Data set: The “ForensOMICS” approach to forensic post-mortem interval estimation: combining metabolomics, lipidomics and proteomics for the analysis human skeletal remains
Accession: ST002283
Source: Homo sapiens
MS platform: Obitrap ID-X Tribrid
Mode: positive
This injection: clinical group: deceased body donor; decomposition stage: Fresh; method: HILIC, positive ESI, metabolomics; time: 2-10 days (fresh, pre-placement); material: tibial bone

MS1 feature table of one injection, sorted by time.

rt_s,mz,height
379,797.496,2.1e5
379,731.958,2.0e5
379,173.461,2.0e5
379,690.493,1.6e5
379,327.200,1.5e5
379,696.436,1.2e5
379,433.283,1.1e5
379,467.300,1.0e5
379,521.334,1.0e5
379,616.958,9.3e4
379,666.421,8.9e4
379,655.078,8.0e4
379,609.386,7.2e4
379,612.759,6.6e4
379,371.227,6.3e4
379,393.209,5.8e4
379,690.995,4.2e4
380,243.144,8.3e4
381,643.404,3.0e5
381,621.391,2.9e5
381,665.919,2.9e5
381,558.416,1.2e5
381,328.232,1.2e5
381,640.737,1.1e5
381,578.368,5.3e4
381,668.982,5.1e4
381,710.948,5.0e4
381,887.608,4.7e4
381,828.514,4.5e4
381,504.337,4.5e4
381,569.067,4.3e4
381,493.228,4.3e4
381,261.130,4.2e4
384,814.072,3.0e5
384,775.482,3.0e5
384,753.469,3.0e5
384,523.000,2.8e5
384,567.360,2.7e5
384,508.324,2.6e5
384,599.378,2.6e5
384,577.365,2.4e5
384,819.508,2.3e5
384,582.035,2.2e5
384,797.997,2.0e5
384,643.906,2.0e5
384,857.597,2.0e5
384,493.984,1.9e5
384,160.133,1.8e5
384,621.893,1.8e5
384,555.352,1.8e5
384,538.009,1.7e5
384,596.376,1.7e5
384,549.265,1.7e5
384,477.309,1.5e5
384,841.522,1.5e5
384,864.036,1.4e5
384,479.308,1.4e5
384,412.219,1.4e5
384,728.586,1.3e5
384,626.395,1.1e5
384,554.058,1.1e5
384,192.138,1.1e5
384,464.298,1.1e5
384,721.505,1.0e5
384,523.668,9.6e4
384,885.547,9.4e4
384,565.360,9.4e4
384,389.257,9.2e4
384,655.412,8.3e4
384,908.062,8.3e4
384,349.183,8.0e4
384,568.477,7.8e4
384,866.096,7.8e4
384,420.404,6.9e4
384,611.720,6.7e4
384,423.776,6.1e4
384,864.535,6.1e4
384,203.138,5.9e4
384,512.331,5.7e4
384,685.564,5.5e4
384,910.122,5.4e4
384,422.384,5.3e4
384,129.102,5.2e4
384,554.393,5.2e4
384,629.469,5.1e4
384,887.607,5.0e4
384,217.105,5.0e4
384,837.087,5.0e4
384,760.461,4.9e4
384,624.956,4.8e4
384,569.304,4.5e4
384,614.482,4.3e4
384,902.626,4.3e4
384,608.097,4.3e4
384,116.107,4.2e4
385,134.117,2.5e5
386,637.113,4.6e4
386,655.747,4.2e4
386,203.015,5.2e4
387,596.711,1.5e5
387,419.315,5.7e4
387,524.451,5.0e4
388,567.694,9.7e4
388,199.118,7.9e4
388,712.328,6.9e4
388,354.176,4.7e4
388,328.161,7.4e4
388,350.143,5.6e4
388,627.100,5.1e4
388,392.748,4.2e4
389,445.789,4.5e4
389,311.134,5.7e4
390,552.350,2.8e5
390,567.026,2.6e5
390,493.649,2.5e5
390,523.334,2.3e5
390,775.984,2.0e5
390,581.701,2.0e5
390,820.010,1.9e5
390,611.052,1.7e5
390,173.458,1.7e5
390,533.339,1.4e5
390,577.867,1.4e5
390,863.534,1.4e5
390,508.993,1.3e5
390,300.201,1.2e5
390,798.498,1.2e5
390,842.023,1.1e5
390,134.071,1.0e5
390,597.045,1.0e5
390,423.274,9.7e4
390,640.402,9.6e4
390,820.510,8.8e4
390,284.206,8.7e4
390,483.877,8.5e4
390,274.273,7.8e4
390,187.118,7.4e4
390,907.560,7.4e4
390,524.002,6.4e4
390,670.088,6.4e4
390,511.828,5.8e4
390,539.717,5.7e4
390,260.134,5.5e4
390,198.127,5.4e4
390,420.187,5.2e4
390,254.160,5.2e4
390,627.434,5.0e4
390,226.165,5.0e4
390,951.587,4.9e4
390,178.122,4.9e4
390,133.085,4.5e4
390,688.935,4.4e4
390,929.574,4.3e4
390,128.081,4.2e4
391,298.139,4.1e4
392,515.210,2.0e5
392,538.286,5.0e4
392,537.192,4.5e4
394,229.154,2.0e5
394,240.101,6.8e4
394,469.861,4.6e4
395,626.061,9.9e4
395,669.753,5.0e4
395,440.213,4.9e4
395,930.075,4.7e4
395,121.966,5.2e4
396,147.120,2.4e5
396,341.181,4.4e4
396,279.924,4.2e4
397,173.462,1.1e5
397,139.122,5.8e4
397,328.196,4.4e4
397,386.203,5.8e4
398,310.241,2.1e5
400,134.117,1.2e5
400,114.055,4.6e4
401,261.155,2.0e5
401,189.123,1.2e5
401,171.076,1.0e5
401,198.087,7.8e4
401,142.049,6.8e4
401,467.802,6.6e4
401,695.509,5.9e4
401,568.029,5.5e4
401,518.316,5.1e4
401,514.389,4.9e4
401,254.053,4.5e4
403,157.097,4.6e4
404,173.128,9.8e4
404,428.213,8.9e4
405,118.097,8.7e4
405,245.160,8.3e4
405,344.145,7.5e4
405,127.097,7.4e4
405,302.181,5.0e4
405,519.776,4.8e4
407,179.117,6.2e4
407,571.247,5.3e4
407,144.101,8.8e4
407,398.203,6.6e4
